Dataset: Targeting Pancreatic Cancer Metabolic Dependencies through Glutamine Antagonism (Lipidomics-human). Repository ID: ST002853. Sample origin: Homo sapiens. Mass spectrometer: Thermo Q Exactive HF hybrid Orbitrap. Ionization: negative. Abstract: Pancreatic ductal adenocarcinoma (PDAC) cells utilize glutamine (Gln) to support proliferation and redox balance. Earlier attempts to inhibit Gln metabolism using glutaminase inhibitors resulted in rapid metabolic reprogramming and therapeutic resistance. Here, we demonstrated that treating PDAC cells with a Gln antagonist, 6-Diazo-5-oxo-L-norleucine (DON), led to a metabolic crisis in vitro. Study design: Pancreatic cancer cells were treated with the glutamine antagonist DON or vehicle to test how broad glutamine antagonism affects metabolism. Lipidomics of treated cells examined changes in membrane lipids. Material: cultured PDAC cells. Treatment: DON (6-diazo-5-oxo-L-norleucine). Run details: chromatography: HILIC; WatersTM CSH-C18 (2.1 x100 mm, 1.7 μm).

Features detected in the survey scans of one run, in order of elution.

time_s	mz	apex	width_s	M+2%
671	283.0288	7.0e4	39	-
671	143.0334	5.8e4	16	-
671	141.0033	5.0e4	12	16
671	131.0333	2.4e4	24	-
672	141.0028	5.8e4	14	14
672	278.9801	5.5e4	21	-
672	143.0340	4.5e4	14	-
672	99.0436	2.0e4	23	-
672	547.1668	2.0e4	12	-
673	366.1075	1.1e5	14	-
673	231.0610	3.1e4	17	-
673	75.0075	2.5e4	15	-
673	156.9811	2.3e4	19	-
675	121.4756	4.9e4	7	-
675	288.0747	4.4e4	10	-
675	117.9274	2.9e4	39	-
675	126.9034	2.6e4	33	-
675	77.7809	2.2e4	11	-
675	206.0090	1.9e4	11	-
676	304.0696	9.8e4	8	-
676	156.9801	3.2e4	15	-
676	382.0464	3.1e4	13	-
677	125.8986	1.3e5	13	-
677	108.0110	1.1e5	12	-
677	77.7699	5.1e4	11	-
677	116.9332	4.6e4	25	-
677	77.7709	4.0e4	4	-
677	126.0270	2.7e4	11	-
677	107.9330	2.3e4	19	-
677	420.1163	1.9e4	8	-
679	125.0051	9.5e4	16	-
679	127.8957	4.0e4	28	-
679	77.7361	3.3e4	12	-
679	168.9482	2.6e4	8	-
679	106.0400	2.3e4	9	-
680	123.6794	3.3e4	11	-
680	170.9962	3.3e4	27	-
680	124.3340	3.1e4	11	-
680	163.9984	2.4e4	11	-
680	163.9863	2.1e4	14	-
682	94.9625	1.0e5	11	-
682	249.0209	1.0e5	10	-
682	167.0425	6.2e4	11	-
682	90.9543	4.9e4	23	-
682	568.1528	4.1e4	12	-
682	208.9837	4.0e4	13	-
682	292.0575	3.9e4	11	-
682	121.4785	3.5e4	5	-
682	325.1238	3.1e4	14	-
682	75.9934	3.0e4	33	-
682	121.5453	2.5e4	6	-
682	197.9739	2.5e4	15	-
682	91.0050	2.0e4	22	-
683	297.9715	6.1e4	12	-
683	125.0027	3.9e4	12	-
683	198.9531	3.3e4	28	-
683	137.9523	3.2e4	99	-
683	197.9749	2.9e4	8	-
683	200.0552	2.7e4	14	-
683	81.9518	2.2e4	13	-
684	361.0058	7.1e4	20	-
684	201.0181	6.1e4	14	-
684	77.7696	6.0e4	5	-
684	375.9480	4.4e4	15	-
684	77.7362	3.8e4	11	-
684	121.5418	3.3e4	13	-
684	106.9793	2.1e4	14	-
684	214.8315	2.0e4	9	-
686	306.1757	8.0e4	7	-
686	121.5195	7.3e4	5	-
686	77.7812	4.7e4	7	-
686	195.9052	2.4e4	33	-
686	360.0105	2.4e4	7	-
686	171.0760	2.1e4	11	-
686	109.0396	2.0e4	11	-
687	249.0540	1.0e5	31	-
687	121.5206	8.6e4	16	-
687	344.0219	7.9e4	37	-
687	466.1213	7.0e4	15	-
687	293.0413	6.7e4	13	-
687	121.5427	5.3e4	14	-
687	77.7818	5.3e4	9	-
687	121.4976	5.0e4	13	-
687	309.0060	4.0e4	13	-
687	306.9811	3.1e4	18	-
687	458.1496	2.7e4	11	-
687	293.0293	2.4e4	11	-
687	401.9445	2.0e4	11	-
687	330.0613	2.0e4	8	-
687	139.9495	2.0e4	8	-
688	121.4759	1.1e5	11	-
688	114.9367	7.1e4	14	-
688	145.0299	5.0e4	8	-
688	243.0611	4.3e4	16	-
688	304.0592	3.3e4	8	-
688	118.9322	3.0e4	42	-
688	453.0714	3.0e4	15	-
688	168.0146	2.3e4	9	-
688	488.1600	2.1e4	7	-
688	261.0717	2.1e4	15	-
688	160.0060	2.0e4	5	-
690	240.9431	4.5e4	21	-
690	90.9547	3.4e4	11	-
690	493.0029	2.9e4	11	-
690	406.0004	2.8e4	10	-
690	272.8823	2.7e4	15	-
690	110.9837	2.4e4	29	-
690	135.5393	2.3e4	5	-
690	91.0363	2.2e4	39	-
691	288.0647	1.3e5	14	-
691	77.7709	1.2e5	7	-
691	121.4987	9.4e4	11	-
691	94.9630	8.3e4	9	-
691	485.9933	8.2e4	9	-
691	105.9347	7.8e4	13	-
691	77.7822	7.5e4	5	-
691	77.7367	7.5e4	8	-
691	147.0410	6.9e4	18	-
691	121.5426	6.8e4	10	-
691	77.7480	6.8e4	10	-
691	77.7474	6.8e4	8	-
691	238.9464	6.3e4	19	-
691	245.9701	5.6e4	9	-
691	121.4539	5.1e4	18	-
691	328.0445	4.8e4	37	-
691	341.1076	3.7e4	14	-
691	77.7589	3.7e4	9	-
691	305.0438	3.7e4	21	-
691	187.0257	3.4e4	15	-
691	203.0056	3.2e4	12	-
691	121.4333	3.0e4	23	-
691	121.5097	2.7e4	27	-
691	121.5649	2.0e4	12	-
691	92.0240	2.0e4	14	-
691	212.8336	1.9e4	20	-
692	121.4997	1.0e5	18	-
692	77.7486	9.6e4	9	-
692	107.0650	8.0e4	11	-
692	254.0771	6.6e4	14	-
692	77.7825	6.3e4	7	-
692	107.0349	5.8e4	8	-
692	146.1082	5.4e4	16	-
692	143.0449	4.2e4	9	-
692	83.0237	3.5e4	8	-
692	109.0390	3.4e4	11	-
692	228.0978	3.1e4	22	-
692	74.0234	3.1e4	9	-
692	121.5039	2.8e4	20	-
692	151.0551	2.5e4	12	-
692	77.7251	2.5e4	26	-
692	241.9945	2.5e4	23	-
692	122.0841	2.4e4	31	-
692	77.7645	2.2e4	15	-
692	184.0005	2.1e4	9	-
692	316.0693	2.0e4	12	-
694	152.5333	1.3e5	24	-
694	77.7372	1.0e5	16	-
694	121.4557	9.3e4	15	-
694	77.7724	9.1e4	10	-
694	370.9877	7.7e4	20	-
694	183.9699	6.6e4	9	-
694	491.0745	6.0e4	13	-
694	188.0222	5.0e4	18	-
694	207.9580	4.7e4	12	-
694	353.0266	4.4e4	16	-
694	77.7258	4.4e4	19	-
694	115.0017	4.3e4	9	-
694	337.0617	4.1e4	12	-
694	475.0973	3.5e4	15	-
694	304.8103	3.2e4	12	-
694	121.5322	3.0e4	22	-
694	146.4301	2.6e4	15	-
694	93.4827	2.4e4	23	-
694	164.0704	2.0e4	20	-
695	121.5007	1.2e5	14	-
695	114.9348	7.4e4	31	-
695	147.0796	7.0e4	13	-
695	146.4637	6.7e4	12	-
695	485.8257	4.7e4	12	-
695	355.0108	4.1e4	15	-
695	115.0214	3.5e4	14	-
695	77.7524	2.6e4	20	-
695	107.9329	2.5e4	14	-
695	77.7932	2.5e4	12	-
695	220.2369	2.4e4	15	-
695	129.0179	2.4e4	21	-
695	609.1512	2.3e4	7	-
695	77.7453	2.3e4	26	-
695	209.9551	2.2e4	18	-
695	357.0078	2.2e4	13	-
695	129.0310	1.9e4	19	-
696	121.5242	1.2e5	8	-
696	77.7832	1.0e5	7	-
696	173.4967	1.0e5	12	-
696	174.5850	9.9e4	12	-
696	121.4567	9.8e4	12	-
696	121.5020	8.9e4	7	-
696	77.7379	8.4e4	12	-
696	128.0609	8.3e4	10	-
696	145.6271	7.6e4	12	-
